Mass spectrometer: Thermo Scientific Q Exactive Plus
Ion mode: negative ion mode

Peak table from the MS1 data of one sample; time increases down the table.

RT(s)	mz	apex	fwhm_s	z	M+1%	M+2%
733	464.0925	3.4e5	3	-	-	-
733	563.2685	3.0e5	3	1	39	-
733	360.1455	2.8e5	3	-	-	-
733	353.2336	2.7e5	22	1	25	-
733	466.3079	2.4e5	38	-	-	-
733	409.2599	2.1e5	68	-	-	-
733	495.2428	2.0e5	3	-	-	-
733	382.1662	1.9e5	3	-	-	-
733	536.3590	1.9e5	3	-	-	-
733	441.1955	1.5e5	4	-	-	-
733	495.2967	1.5e5	37	1	31	-
733	422.2636	1.2e5	40	-	-	-
733	403.1741	1.2e5	3	-	-	-
733	157.0869	1.2e5	2	-	-	-
733	493.0693	1.1e5	3	-	-	-
733	438.0996	9.4e4	3	-	-	-
734	479.3018	4.2e5	12	1	28	-
734	593.1302	2.8e5	3	1	32	-
734	475.2688	2.0e5	6	1	30	-
734	421.2235	1.0e5	4	-	-	-
735	635.3090	3.1e5	3	-	-	-
735	377.2335	3.4e5	9	1	24	-
736	451.2705	5.1e5	3	1	28	-
736	405.2648	3.6e5	3	1	23	-
736	448.3069	3.4e5	3	-	-	-
736	379.2129	3.1e5	16	1	22	-
736	637.1563	5.7e5	3	1	36	-
736	416.1982	5.6e5	3	1	24	-
736	391.1553	4.9e5	3	-	-	-
736	399.2755	4.1e5	13	1	22	-
736	255.0666	2.6e5	3	-	-	-
736	365.2335	1.8e5	25	1	23	-
736	461.2549	1.8e5	34	-	-	-
736	443.0986	1.7e5	3	-	-	-
736	309.1710	1.2e5	3	-	-	-
736	353.1032	1.1e5	3	-	-	-
737	360.2758	5.0e5	2	1	24	-
737	285.2074	1.9e5	3	-	-	-
738	499.3101	9.3e5	3	1	30	-
738	371.0774	7.4e5	3	-	-	-
738	431.1712	2.0e5	2	-	-	-
739	465.3045	7.6e5	41	-	-	-
739	515.2691	2.9e5	3	-	-	-
739	269.1760	1.2e5	4	-	-	-
739	447.3113	1.1e5	3	-	-	-
739	507.2967	3.6e5	62	-	-	-
739	536.3593	3.4e5	3	-	-	-
739	459.2730	2.5e5	3	-	-	-
739	529.2842	2.0e5	4	-	-	-
739	565.3378	1.4e5	4	-	-	-
739	537.2162	1.4e5	3	-	-	-
739	571.2949	1.1e5	5	-	-	-
739	487.3183	1.0e5	7	-	-	-
740	417.2649	6.9e5	3	-	-	-
740	727.1882	4.4e5	3	-	-	-
740	385.3075	3.2e5	2	-	-	-
740	313.2388	2.4e5	8	1	16	-
740	381.2286	2.3e5	23	-	-	-
740	353.0832	1.8e5	3	-	-	-
740	509.2948	1.2e5	4	-	-	-
740	511.3112	1.1e5	3	-	-	-
740	579.3541	9.5e4	52	-	-	-
741	571.0858	2.9e5	3	-	-	-
741	453.2318	2.5e5	4	-	-	-
741	615.3167	1.4e5	7	-	-	-
742	441.2285	4.0e5	2	-	-	-
742	394.2319	1.3e5	17	-	-	-
743	469.3174	8.7e5	26	-	-	-
743	617.3320	8.0e5	4	1	37	-
743	658.3459	7.0e5	4	1	33	-
743	449.2550	2.7e5	4	1	33	-
743	405.2284	1.7e5	23	1	30	-
743	656.3302	1.1e5	6	-	-	-
743	583.2930	9.5e4	5	-	-	-
743	423.2755	9.8e5	20	1	26	-
743	539.3594	8.6e5	43	1	34	-
743	491.3017	6.1e5	51	1	30	-
743	680.3665	5.9e5	4	1	43	-
743	379.0762	4.3e5	4	-	-	-
743	485.3127	4.0e5	26	1	32	-
743	447.2753	3.1e5	24	1	34	-
743	695.2751	2.4e5	3	-	-	-
743	97.4392	2.1e5	6	-	-	-
743	631.3273	1.9e5	3	-	-	-
743	442.0717	1.3e5	3	-	-	-
743	248.0804	9.9e4	15	-	-	-
744	448.3067	5.9e5	3	1	29	-
744	447.0836	4.6e5	3	-	-	-
744	591.3189	3.0e5	9	1	36	-
744	637.1564	3.0e5	3	-	-	-
744	661.1177	2.5e5	3	-	-	-
744	378.1923	1.8e5	3	-	-	-
744	559.3303	1.5e5	8	-	-	-
744	411.2756	1.4e5	49	-	-	-
744	429.2315	1.3e5	3	-	-	-
744	464.0926	1.2e5	4	-	-	-
744	508.3001	1.2e5	40	-	-	-
745	257.1760	5.9e5	3	1	16	-
745	393.2285	5.8e5	15	-	-	-
745	512.3314	4.3e5	25	-	-	-
745	557.3151	2.5e5	14	-	-	-
745	695.1616	1.8e5	2	-	-	-
745	417.2284	1.2e5	12	-	-	-
746	470.3208	2.7e5	29	-	-	-
746	1079.4191	2.1e5	2	-	-	-
746	495.2789	1.8e5	5	1	26	-
746	1035.4114	1.7e5	3	-	-	-
746	1123.4460	1.6e5	3	1	57	-
746	385.2598	1.6e5	10	-	-	-
746	700.1523	1.3e5	3	-	-	-
746	447.3110	1.2e5	3	-	-	-
746	506.0842	5.2e5	4	-	-	-
746	727.1878	4.9e5	5	1	37	-
746	771.2361	3.7e5	3	1	48	-
746	815.2638	3.6e5	3	1	52	-
746	903.3451	3.2e5	3	1	45	-
746	511.2743	2.6e5	4	-	-	-
746	947.3556	2.6e5	2	-	-	-
746	991.3833	2.3e5	3	1	54	-
746	528.1049	2.0e5	3	-	-	-
746	287.2229	1.3e5	6	-	-	-
746	722.1725	1.2e5	4	-	-	-
746	739.1877	1.0e5	4	-	-	-
747	859.3161	3.8e5	3	-	-	-
747	513.2901	2.4e5	4	-	-	-
747	651.1353	1.9e5	4	-	-	-
747	387.2754	1.7e5	4	-	-	-
747	783.2366	1.3e5	3	-	-	-
747	827.2644	1.1e5	3	-	-	-
747	367.2491	1.1e5	24	-	-	-
748	351.1815	1.0e6	3	1	19	-
748	407.2804	8.3e5	3	1	30	-
748	191.1079	2.3e5	3	-	-	-
748	524.3511	1.8e5	4	-	-	-
748	373.1636	1.7e5	3	-	-	-
748	507.2785	1.2e5	4	-	-	-
748	435.2754	6.4e5	6	1	28	-
748	513.3262	4.6e5	4	1	18	-
748	507.3330	3.1e5	9	1	32	-
748	367.1586	2.1e5	3	-	-	-
748	480.0914	1.6e5	3	-	-	-
748	502.1123	1.3e5	2	-	-	-
748	343.2127	1.1e5	7	-	-	-
749	311.2230	4.5e5	7	1	17	-
749	523.3282	2.3e5	18	1	35	-
750	481.3173	5.7e5	5	1	33	-
751	395.2440	5.2e5	7	1	21	-
751	463.2704	3.9e5	54	1	27	-
751	313.2386	3.1e5	3	-	-	-
751	399.3228	2.7e5	2	-	-	-
751	436.3069	1.8e5	3	-	-	-
751	328.2317	1.5e5	4	-	-	-
752	554.3486	3.8e5	4	-	-	-
752	447.3115	3.0e5	4	-	-	-
752	327.0876	2.9e5	3	-	-	-
752	555.3545	2.8e5	51	-	-	-
752	379.2492	2.5e5	19	-	-	-
752	465.2319	1.6e5	7	1	19	-
753	190.9286	8.0e5	84	1	3	-
753	421.0906	1.9e5	3	-	-	-
753	157.8722	1.0e5	6	-	-	-
754	583.2570	1.3e5	3	-	-	-
754	447.0835	2.8e5	4	-	-	-
754	533.3114	1.9e5	46	1	31	-
755	507.1013	1.0e6	3	1	17	-
755	443.0886	9.9e5	5	1	15	-
755	481.3538	8.3e5	3	1	30	-
755	511.0960	4.9e5	3	-	-	-
755	570.0968	3.7e5	3	-	-	-
755	415.3180	3.3e5	3	-	-	-
755	499.3097	2.6e5	9	1	35	-
755	419.2441	2.4e5	16	-	-	-
755	506.0843	2.4e5	5	-	-	-
755	489.3586	2.1e5	3	-	-	-
755	528.1053	2.0e5	5	-	-	-
755	550.1071	1.4e5	3	-	-	-
755	535.3640	1.3e5	3	-	-	-
756	455.2475	8.9e5	4	1	25	-
756	537.3256	6.3e5	5	1	32	-
756	425.1183	3.7e5	3	-	-	-
756	407.2441	3.1e5	10	1	32	-
756	337.1447	2.5e5	3	-	-	-
756	513.2894	1.9e5	5	-	-	-
757	449.2910	9.4e5	17	1	28	-
757	385.0930	6.1e5	3	-	-	-
757	513.3257	3.9e5	3	1	30	-
757	463.3067	2.6e5	6	1	34	-
757	343.2127	1.4e5	5	-	-	-
757	521.2584	9.8e4	6	-	-	-
758	479.3380	6.9e5	13	1	33	-
758	420.2503	6.7e5	3	-	-	-
758	427.2615	5.3e5	2	-	-	-
758	805.5835	5.2e5	2	-	-	-
758	345.2106	4.3e5	3	1	19	-
758	454.2804	4.0e5	5	-	-	-
758	287.2229	3.7e5	4	-	-	-
758	535.3281	3.1e5	55	-	-	-
758	537.2158	2.9e5	4	1	26	45
758	491.2102	2.5e5	5	1	29	-
758	498.2827	2.4e5	5	1	34	-
758	471.3335	2.3e5	25	1	36	-
758	583.3856	1.8e5	47	-	-	-
758	509.3481	1.7e5	26	1	35	-
758	527.2603	1.5e5	4	-	-	-
758	462.3227	1.2e5	3	-	-	-
758	374.2444	1.0e5	2	-	-	-
758	491.3377	2.6e5	4	1	30	-
758	471.3118	2.4e5	3	-	-	-
758	544.1037	2.4e5	5	-	-	-
758	505.3175	1.8e5	14	1	36	-
758	525.3435	1.8e5	19	1	31	-
758	339.0875	1.5e5	3	-	-	-
758	487.3280	1.3e5	7	1	27	-
760	425.1492	9.5e5	3	1	23	-
760	464.1599	7.5e5	3	1	32	-
760	442.1393	5.6e5	3	1	21	-
760	497.2947	4.7e5	5	1	30	18
760	470.1952	3.1e5	3	-	-	-
760	361.1329	2.5e5	3	-	-	-
760	448.1743	2.4e5	3	-	-	-
760	415.1203	1.5e5	3	-	-	-
760	617.2946	1.3e5	5	1	32	-
760	265.1812	5.5e5	3	-	-	-
760	424.2474	4.5e5	3	-	-	-
760	195.1392	3.2e5	3	-	-	-
760	417.0956	9.5e4	3	-	-	-
761	643.4268	1.1e5	6	-	-	-
762	571.1142	5.8e5	3	-	-	-
762	425.1186	5.1e5	3	-	-	-
762	721.3652	2.2e5	3	-	-	-
762	487.3434	1.2e5	3	-	-	-
762	384.2752	1.1e5	5	-	-	-
763	146.9660	6.9e5	28	-	-	-
763	389.2695	4.5e5	3	1	24	-
763	395.1899	3.8e5	3	1	19	-
763	535.2004	2.5e5	3	-	-	-
763	485.3277	2.5e5	3	1	27	-
763	575.1086	1.7e5	3	-	-	-
763	537.3437	7.1e5	18	1	33	-
763	519.3328	3.9e5	40	1	30	-
763	570.0966	2.9e5	5	-	-	-
763	349.1657	2.7e5	4	1	26	-
763	457.2576	2.7e5	3	-	-	-
763	271.1917	2.2e5	3	-	-	-
763	489.2858	2.2e5	50	-	-	-
763	563.3590	2.0e5	47	1	36	-
763	287.2229	1.9e5	4	-	-	-
763	558.3288	1.8e5	6	-	-	-
763	660.4173	1.6e5	4	-	-	-
763	585.4015	1.6e5	25	-	-	-
763	581.3700	1.5e5	48	-	-	-
763	566.1242	1.5e5	3	-	-	-
763	269.1760	1.3e5	3	-	-	-
763	561.3429	1.2e5	42	1	41	-
763	542.3789	1.1e5	52	-	-	-
763	445.2595	1.1e5	15	-	-	-
763	536.3314	1.1e5	49	-	-	-
763	243.1966	1.1e5	4	-	-	-
763	566.3780	1.0e5	54	-	-	-
763	592.1180	9.8e4	3	-	-	-
764	449.1737	1.0e6	3	1	27	32
764	521.3486	7.2e5	53	-	-	-
764	345.2105	5.4e5	3	1	14	-
764	498.2133	4.6e5	3	-	-	-
764	387.1790	3.8e5	3	-	-	-
764	476.1926	3.4e5	3	1	32	-
764	517.3162	3.3e5	32	1	28	-
764	475.3064	3.2e5	34	-	-	-
764	427.3077	2.2e5	16	1	27	-
764	550.1070	2.2e5	3	-	-	-
764	405.2648	2.2e5	18	-	-	-
764	257.1760	1.6e5	4	-	-	-
764	381.2648	1.6e5	16	1	30	-
764	485.1027	1.6e5	3	-	-	-
764	511.3064	1.5e5	15	-	-	-
764	473.2904	1.4e5	24	-	-	-
764	339.2176	1.4e5	4	-	-	-
764	497.1027	1.3e5	2	-	-	-
764	785.1950	1.2e5	4	-	-	-
764	528.0866	1.1e5	4	-	-	-
765	363.2178	6.8e5	3	1	23	-
765	398.2543	3.7e5	3	-	-	-
765	511.0960	3.0e5	5	-	-	-
765	376.2340	3.0e5	3	-	-	-
765	393.2649	1.5e5	14	-	-	-
765	285.2072	1.1e5	6	-	-	-
765	349.2151	1.1e5	3	-	-	-
765	489.1305	8.3e5	2	1	19	-
765	481.3536	6.6e5	3	1	32	-
765	495.2792	3.2e5	7	1	31	-
765	528.1414	3.2e5	2	-	-	-
765	499.3092	2.3e5	4	1	33	-
765	535.2737	1.6e5	4	-	-	-
766	545.1205	8.5e5	3	-	-	-
766	562.3151	4.6e5	3	1	31	-
766	446.2373	2.0e5	2	-	-	-
766	475.3426	1.9e5	5	-	-	-
766	224.0930	1.7e5	3	-	-	-
766	360.2580	1.5e5	2	-	-	-
767	331.1917	3.7e5	6	1	26	-
767	433.2596	2.3e5	9	1	27	-
767	407.1863	2.1e5	2	-	-	-
767	829.2226	1.8e5	5	1	41	-
767	449.3271	1.8e5	6	1	27	-
768	447.3116	4.0e5	4	1	28	-
768	635.1265	3.5e5	3	-	-	-
768	341.1032	3.2e5	2	-	-	-
768	381.2264	2.4e5	3	-	-	-
768	215.1654	2.1e5	2	-	-	-
768	417.2649	2.0e5	3	-	-	-
768	445.2958	1.5e5	3	-	-	-
769	132.8679	3.1e5	61	-	-	-
769	350.2373	2.5e5	3	-	-	-
769	155.8742	2.1e5	18	-	-	-
769	639.1214	1.3e5	2	-	-	-
769	435.2753	5.3e5	8	1	25	-
769	323.1289	4.7e5	3	-	-	-
769	467.3379	2.1e5	4	-	-	-
769	134.8651	1.7e5	59	-	-	-
769	608.1161	1.3e5	4	-	-	-
770	389.2698	9.1e5	3	1	30	-
770	571.1136	7.6e5	5	1	20	-
770	528.1415	7.1e5	3	1	17	-
770	315.2541	5.0e5	3	1	17	-
770	506.1207	3.5e5	4	-	-	-
770	634.1090	2.0e5	4	-	-	-
770	266.1036	1.7e5	2	-	-	-
770	525.1142	1.6e5	3	-	-	-
770	555.4267	1.2e5	2	-	-	-
770	388.3071	1.2e5	4	-	-	-
771	575.1085	3.4e5	4	1	19	-
771	375.2178	2.0e5	2	-	-	-
771	387.2754	2.0e5	2	1	21	-
771	614.1193	1.5e5	4	-	-	-
771	496.3753	1.4e5	4	-	-	-
771	525.3258	1.3e5	6	1	32	-
771	561.1149	1.2e5	2	-	-	-
771	419.2805	4.0e5	3	1	29	-
771	408.2522	3.8e5	2	-	-	-
771	482.2525	3.0e5	4	1	23	-
771	459.2027	2.8e5	2	-	-	-
771	549.1156	2.4e5	2	-	-	-
771	463.3066	1.9e5	3	1	27	-
771	335.0928	1.7e5	2	-	-	-
771	527.3409	1.6e5	3	1	21	-
771	389.1973	1.2e5	2	-	-	-
772	609.1330	5.1e5	2	1	22	-
772	300.1242	1.6e5	2	-	-	-
772	699.1385	1.6e5	2	-	-	-
772	277.1446	1.2e5	3	-	-	-
773	485.3273	4.5e5	2	1	34	-
773	592.1537	4.2e5	3	1	21	-
773	531.3328	3.0e5	2	1	34	-
773	570.1330	2.7e5	3	-	-	-
773	356.2630	1.6e5	2	-	-	-
773	451.3066	7.8e5	20	1	28	-
773	438.2626	7.0e5	4	-	-	-
773	875.2549	1.8e5	3	-	-	-
774	449.3272	5.8e5	3	1	31	-
774	723.3807	2.4e5	3	1	38	-
774	463.1116	1.8e5	5	1	28	-
775	467.3377	2.4e5	3	-	-	-
775	522.3258	1.9e5	2	-	-	-
775	507.1012	1.4e5	5	1	18	-
775	539.3408	1.4e5	11	1	28	-
775	263.1654	6.1e5	3	1	16	-
775	243.1966	1.6e5	2	-	-	-
775	185.9496	1.4e5	27	-	-	-
776	505.1143	3.3e5	2	1	43	-
776	563.1196	2.5e5	3	1	30	-
776	407.2805	2.0e5	23	1	22	-
776	401.1819	1.5e5	2	-	-	-
776	589.1264	1.3e5	3	1	31	-
776	325.2022	1.9e5	3	-	-	-
776	592.1539	6.9e5	2	1	22	-
776	635.1257	5.2e5	4	1	23	-
776	570.1331	3.7e5	2	-	-	-
776	621.1303	1.1e5	3	-	-	-
777	476.2783	6.1e5	3	-	-	-
777	375.2179	5.4e5	3	1	28	-
777	345.2106	2.8e5	3	1	24	-
777	555.2997	2.0e5	4	1	31	-
777	613.1274	1.6e5	3	-	-	-
777	408.2583	1.1e5	3	-	-	-
777	337.2387	9.6e4	4	-	-	-
778	333.2073	8.9e5	3	1	22	-
778	383.2420	2.8e5	3	-	-	-
778	355.2491	2.8e5	6	1	23	-
778	482.2525	2.6e5	3	1	23	-
778	400.2701	2.4e5	3	-	-	-
778	639.1207	2.0e5	4	1	20	-
778	309.2073	1.3e5	6	-	-	-
779	653.1516	8.4e5	3	1	35	-
779	537.3253	5.7e5	4	1	31	-
779	370.2389	1.8e5	3	-	-	-
780	285.2071	6.1e5	3	-	-	-
780	459.2730	4.8e5	4	1	27	-
780	557.4416	3.7e5	3	1	28	-
780	595.2888	2.0e5	4	-	-	-
780	476.3028	1.9e5	2	-	-	-
